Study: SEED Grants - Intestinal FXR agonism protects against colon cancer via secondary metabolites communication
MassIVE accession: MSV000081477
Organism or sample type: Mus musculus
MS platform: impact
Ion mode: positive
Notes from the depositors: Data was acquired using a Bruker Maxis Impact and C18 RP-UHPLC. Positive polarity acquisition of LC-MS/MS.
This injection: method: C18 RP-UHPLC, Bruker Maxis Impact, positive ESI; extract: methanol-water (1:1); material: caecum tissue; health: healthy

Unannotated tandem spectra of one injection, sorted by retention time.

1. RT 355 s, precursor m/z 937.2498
120.0800 = 27
129.1021 = 17
136.0755 = 11
138.0547 = 8
183.1488 = 9
187.1075 = 100
188.1107 = 11
298.1365 = 10
485.2335 = 13
486.2401 = 10

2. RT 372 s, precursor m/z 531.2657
182.0969 = 2
196.1110 = 32
197.1149 = 9
210.1284 = 100
211.1302 = 15
313.1678 = 2
439.2758 = 17
440.2791 = 3
528.3762 = 5
529.3768 = 2

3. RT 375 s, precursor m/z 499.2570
146.0600 = 7
178.0854 = 5
197.0833 = 7
210.1270 = 6
212.1070 = 100
213.1108 = 12
256.1314 = 3
288.1592 = 16
289.1624 = 3
499.2553 = 3

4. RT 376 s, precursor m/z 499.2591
146.0603 = 9
178.0872 = 4
196.1134 = 2
197.0866 = 4
210.1264 = 3
212.1065 = 100
213.1122 = 12
256.1278 = 2
288.1600 = 12
499.2580 = 3

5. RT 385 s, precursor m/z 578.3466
145.0596 = 19
150.0581 = 11
179.0380 = 32
196.1118 = 11
256.2614 = 100
257.2651 = 10
298.2798 = 10
308.2592 = 36
388.2862 = 13
398.2735 = 10

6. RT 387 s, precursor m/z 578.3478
106.0512 = 15
133.0347 = 27
145.0591 = 9
150.0579 = 9
179.0379 = 17
214.0812 = 9
231.0420 = 10
256.2644 = 100
257.2649 = 11
308.2605 = 20

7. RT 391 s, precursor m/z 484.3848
133.0877 = 27
161.1315 = 6
174.0586 = 6
174.1370 = 6
182.0986 = 11
184.9908 = 6
196.1122 = 100
197.1160 = 19
210.1288 = 24
372.1677 = 6

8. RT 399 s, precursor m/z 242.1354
130.0658 = 5
131.0457 = 6
165.0681 = 13
169.0875 = 8
180.0801 = 9
181.0878 = 15
182.0958 = 100
183.1007 = 12
196.1116 = 69
197.1166 = 22

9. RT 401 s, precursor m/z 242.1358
146.0582 = 9
154.0787 = 16
169.0924 = 8
180.0823 = 10
181.0891 = 16
182.0964 = 92
183.1001 = 18
188.0745 = 7
196.1117 = 100
197.1150 = 11

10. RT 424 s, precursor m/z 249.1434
146.0597 = 3
167.0843 = 1
177.0776 = 3
181.0880 = 4
183.1030 = 2
195.1040 = 3
196.1118 = 100
197.1152 = 17
210.1268 = 12
211.1348 = 3

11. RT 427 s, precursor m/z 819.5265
210.1272 = 20
211.1307 = 3
323.2535 = 3
497.2778 = 18
498.2796 = 5
519.2606 = 100
520.2643 = 31
521.2658 = 6

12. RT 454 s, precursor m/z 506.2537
103.0553 = 4
105.0706 = 100
106.0742 = 5
119.0502 = 15
121.0629 = 7
157.0996 = 3
249.1122 = 38
250.1109 = 4
293.1041 = 3
465.3358 = 5

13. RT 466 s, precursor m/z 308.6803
194.0967 = 3
195.1030 = 6
196.1122 = 100
197.1157 = 12
210.1277 = 85
211.1296 = 17
250.1082 = 5
264.1241 = 6
265.1324 = 43
266.1365 = 8

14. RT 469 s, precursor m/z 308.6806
181.0873 = 4
194.0961 = 5
196.1125 = 95
197.1167 = 18
210.1273 = 100
211.1324 = 10
250.1112 = 4
264.1324 = 5
265.1357 = 35
266.1362 = 7

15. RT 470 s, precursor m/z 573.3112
196.1119 = 14
197.1136 = 1
210.1277 = 100
211.1313 = 14
212.1351 = 2
573.3032 = 1

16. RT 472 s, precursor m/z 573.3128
194.0982 = 1
196.1116 = 14
197.1175 = 1
210.1280 = 100
211.1310 = 14
235.9757 = 1
326.2198 = 1
376.7431 = 1
533.2917 = 1
573.3073 = 1

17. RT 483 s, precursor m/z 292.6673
99.0444 = 3
108.0972 = 3
181.0875 = 5
196.1120 = 100
197.1130 = 8
202.8626 = 2
210.1267 = 15
248.1044 = 4
249.1199 = 3
264.1247 = 12

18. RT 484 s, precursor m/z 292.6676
81.0749 = 9
181.0863 = 10
196.1116 = 100
197.1138 = 25
210.1270 = 31
211.1275 = 10
234.9008 = 8
250.1214 = 10
265.1260 = 11
275.1138 = 13

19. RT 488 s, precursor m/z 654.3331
337.0235 = 16
393.0865 = 21
469.1247 = 4
525.1815 = 27
526.1843 = 6
581.2426 = 100
582.2473 = 37
583.2507 = 5
637.3049 = 56
638.3099 = 22

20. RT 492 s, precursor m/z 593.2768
287.0716 = 4
406.1967 = 4
459.2179 = 4
461.2389 = 9
505.2397 = 9
533.2534 = 45
534.2575 = 11
591.3730 = 5
591.4513 = 6
593.2769 = 100

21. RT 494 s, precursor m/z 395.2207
148.9622 = 25
158.9943 = 32
170.9935 = 24
173.0103 = 40
174.9903 = 100
176.9857 = 31
177.0061 = 34
189.0062 = 88
191.0010 = 25
199.0252 = 21

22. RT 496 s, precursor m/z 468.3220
172.0501 = 11
173.0603 = 5
182.1094 = 2
190.0568 = 2
196.1126 = 4
213.0894 = 7
319.2619 = 21
320.2632 = 5
321.2658 = 2
468.3203 = 100

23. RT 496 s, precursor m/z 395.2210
116.9823 = 71
170.9936 = 49
173.0114 = 37
174.9897 = 88
176.9892 = 43
177.0058 = 68
181.0523 = 55
185.0105 = 56
189.0073 = 100
203.0218 = 43

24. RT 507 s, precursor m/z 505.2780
141.0036 = 3
194.0994 = 3
196.1113 = 30
197.1149 = 3
209.1173 = 7
210.1280 = 100
211.1286 = 21
362.6985 = 3
495.2630 = 12
496.2609 = 10

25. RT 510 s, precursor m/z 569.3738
133.0406 = 3
133.1036 = 3
196.1135 = 51
197.1141 = 9
202.1550 = 2
210.1281 = 100
211.1344 = 11
311.3086 = 2
353.9678 = 2
569.3714 = 33

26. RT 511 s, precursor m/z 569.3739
108.0842 = 4
187.9428 = 3
196.1112 = 43
196.1487 = 4
210.1279 = 100
211.1299 = 19
262.1832 = 4
265.0678 = 4
498.0884 = 4
569.3730 = 21

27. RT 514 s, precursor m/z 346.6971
117.0517 = 5
169.0905 = 8
194.0962 = 4
196.1130 = 100
197.1177 = 10
210.1282 = 48
211.1293 = 11
255.0273 = 4
273.0608 = 4
312.1541 = 4

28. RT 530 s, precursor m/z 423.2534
116.9741 = 20
170.9949 = 36
173.0127 = 33
174.9908 = 100
176.9888 = 25
177.0123 = 23
185.0105 = 21
189.0074 = 55
191.0163 = 31
203.0224 = 21

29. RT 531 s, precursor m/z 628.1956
223.0641 = 42
225.0427 = 45
227.0382 = 15
281.0507 = 17
285.0102 = 43
299.0629 = 75
355.0716 = 100
356.0731 = 27
359.0311 = 22
360.0278 = 16

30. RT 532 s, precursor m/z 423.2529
165.0941 = 30
167.0335 = 25
170.9944 = 31
174.9916 = 77
176.9846 = 23
185.0099 = 25
189.0055 = 100
191.0228 = 29
203.0224 = 28
217.0416 = 30

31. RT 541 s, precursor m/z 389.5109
82.0767 = 10
115.9662 = 9
117.9577 = 15
149.0227 = 100
149.0579 = 8
150.0319 = 11
151.9936 = 9
167.0328 = 19
353.9749 = 7
387.2424 = 13

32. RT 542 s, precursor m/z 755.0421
117.0926 = 100
175.1338 = 75
222.9939 = 25
233.1732 = 42
349.2616 = 24
389.2478 = 56
505.3364 = 35
563.3764 = 56
621.4125 = 33
737.5167 = 33

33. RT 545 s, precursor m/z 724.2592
101.0719 = 12
628.1654 = 3
667.2008 = 4
669.2027 = 3
683.2341 = 100
684.2329 = 40
685.2323 = 48
686.2354 = 9
687.2589 = 3
701.2461 = 4

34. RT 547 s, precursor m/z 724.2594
131.0694 = 2
196.1080 = 2
628.1753 = 2
667.2007 = 7
669.2115 = 3
683.2318 = 100
684.2370 = 37
685.2342 = 46
686.2390 = 16
687.2430 = 2

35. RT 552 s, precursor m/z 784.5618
117.0898 = 44
157.1024 = 45
175.1357 = 59
210.1259 = 86
233.1763 = 45
389.2508 = 62
505.3401 = 52
563.3787 = 50
621.4070 = 75
679.4598 = 100

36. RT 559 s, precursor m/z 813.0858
117.0923 = 55
175.1356 = 48
184.0740 = 100
210.1269 = 52
233.1741 = 66
447.2943 = 49
505.3336 = 91
563.3741 = 56
564.3814 = 46
621.4231 = 85

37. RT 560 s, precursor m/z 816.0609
117.0902 = 9
175.1353 = 13
184.0738 = 20
389.2496 = 16
447.2951 = 10
505.3352 = 15
563.3815 = 10
621.4154 = 10
680.4630 = 11
816.0594 = 100

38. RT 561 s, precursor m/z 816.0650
117.0936 = 10
175.1299 = 10
389.2473 = 11
447.2894 = 15
505.3352 = 18
563.3759 = 13
621.4174 = 8
679.4572 = 12
737.5018 = 9
816.0639 = 100

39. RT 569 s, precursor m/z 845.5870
175.1342 = 24
233.1749 = 19
447.2923 = 20
505.3372 = 24
563.3735 = 27
621.4263 = 16
679.4565 = 22
738.5181 = 16
795.5410 = 19
845.5823 = 100

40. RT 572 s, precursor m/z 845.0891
233.1742 = 17
447.2950 = 14
505.3449 = 12
563.3837 = 20
621.4260 = 21
679.4579 = 12
737.5017 = 12
738.5038 = 13
795.5627 = 12
845.0826 = 100

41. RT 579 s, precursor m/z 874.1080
117.0916 = 13
175.1300 = 17
389.2505 = 18
447.2990 = 17
505.3373 = 16
563.3779 = 30
621.4201 = 20
679.4542 = 18
854.5975 = 13
874.1053 = 100

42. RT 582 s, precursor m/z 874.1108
115.0751 = 30
117.0902 = 36
175.1339 = 98
233.1775 = 24
447.2914 = 50
622.4220 = 28
679.4722 = 36
737.4963 = 27
795.5477 = 24
874.1050 = 100

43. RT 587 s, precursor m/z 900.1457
115.0767 = 37
117.0920 = 85
175.1329 = 43
447.2935 = 66
505.3356 = 72
563.3800 = 58
621.4167 = 100
679.4657 = 45
737.4979 = 57
795.5490 = 55

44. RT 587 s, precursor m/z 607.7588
117.0901 = 22
175.1285 = 28
331.2007 = 23
351.2281 = 27
389.2487 = 64
409.7716 = 26
447.2912 = 49
467.3114 = 44
505.3378 = 100
563.3774 = 43

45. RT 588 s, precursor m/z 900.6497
117.0922 = 53
175.1325 = 100
233.1761 = 47
447.2897 = 62
505.3370 = 50
563.3800 = 60
564.4943 = 49
621.4167 = 59
679.4615 = 46
737.5059 = 65

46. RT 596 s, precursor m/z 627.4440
175.1297 = 73
313.1971 = 63
389.2555 = 71
447.2911 = 68
496.3334 = 52
505.3343 = 59
563.3823 = 92
621.4169 = 70
624.0395 = 100
625.4857 = 54

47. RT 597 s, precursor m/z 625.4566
389.2524 = 3
393.9690 = 4
475.9958 = 4
477.9920 = 5
505.3350 = 3
540.0055 = 13
541.0141 = 6
558.0219 = 4
622.0308 = 100
623.0334 = 42

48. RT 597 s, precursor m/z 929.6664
115.0764 = 78
175.1345 = 100
313.1996 = 68
389.2541 = 84
447.2894 = 73
621.4144 = 67
679.4604 = 98
737.4985 = 83
795.5636 = 56
853.5860 = 61

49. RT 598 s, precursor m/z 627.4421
117.0969 = 33
371.2350 = 48
389.2509 = 100
429.2837 = 44
447.2953 = 98
505.3315 = 70
563.3779 = 86
621.4223 = 64
624.0347 = 83
625.4821 = 36

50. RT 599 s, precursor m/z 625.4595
389.2519 = 4
393.9769 = 6
477.9923 = 7
540.0086 = 14
541.0062 = 5
558.0219 = 8
559.0162 = 3
621.4184 = 3
622.0309 = 100
623.0364 = 50

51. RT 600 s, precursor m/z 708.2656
433.1202 = 5
651.2090 = 11
653.1955 = 6
667.2385 = 100
668.2447 = 35
668.7369 = 5
669.2372 = 48
670.2361 = 13
685.2505 = 6
687.2455 = 5

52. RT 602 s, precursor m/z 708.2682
387.1985 = 9
651.2082 = 9
667.2413 = 100
668.2431 = 39
668.7466 = 8
669.2360 = 48
670.2381 = 15
685.2474 = 8
686.2469 = 6
687.2415 = 5

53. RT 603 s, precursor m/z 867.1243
117.0910 = 55
175.1331 = 100
233.1754 = 81
291.2137 = 38
505.3361 = 53
525.3517 = 45
563.3788 = 53
699.9744 = 39
737.5052 = 41
795.5471 = 39

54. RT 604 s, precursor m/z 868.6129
115.0766 = 75
117.0911 = 100
175.1334 = 97
186.1246 = 84
233.1741 = 92
291.2200 = 83
389.2536 = 88
447.2987 = 72
612.4133 = 82
737.5031 = 72

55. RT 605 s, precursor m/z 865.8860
117.0918 = 69
175.1321 = 73
233.1760 = 100
291.2184 = 41
505.3368 = 54
554.3702 = 45
612.4177 = 38
621.4272 = 33
679.4620 = 41
853.5894 = 36

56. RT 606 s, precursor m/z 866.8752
117.0909 = 96
175.1341 = 94
233.1745 = 100
291.2154 = 85
551.7037 = 64
641.4374 = 75
679.4581 = 93
699.4800 = 64
728.5007 = 68
795.5425 = 68

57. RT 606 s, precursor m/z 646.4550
117.0909 = 23
190.9000 = 25
331.2175 = 25
389.2535 = 46
438.2871 = 32
447.2945 = 100
505.3342 = 56
563.3812 = 28
578.5162 = 41
621.4178 = 25

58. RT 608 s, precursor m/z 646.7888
175.1320 = 27
389.2539 = 31
390.2561 = 17
409.2636 = 26
447.2911 = 100
496.3367 = 25
505.3376 = 57
506.3299 = 23
563.3876 = 20
621.4241 = 45

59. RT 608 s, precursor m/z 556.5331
93.0626 = 7
124.1287 = 9
252.2690 = 26
264.2697 = 100
265.2722 = 41
282.2787 = 30
284.2977 = 10
318.3025 = 7
538.5218 = 21
539.5359 = 10

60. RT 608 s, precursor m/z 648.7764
175.1328 = 20
176.0664 = 27
380.2478 = 16
409.2726 = 35
447.3007 = 32
496.3276 = 22
505.3508 = 37
563.3817 = 31
621.4232 = 24
648.7754 = 100
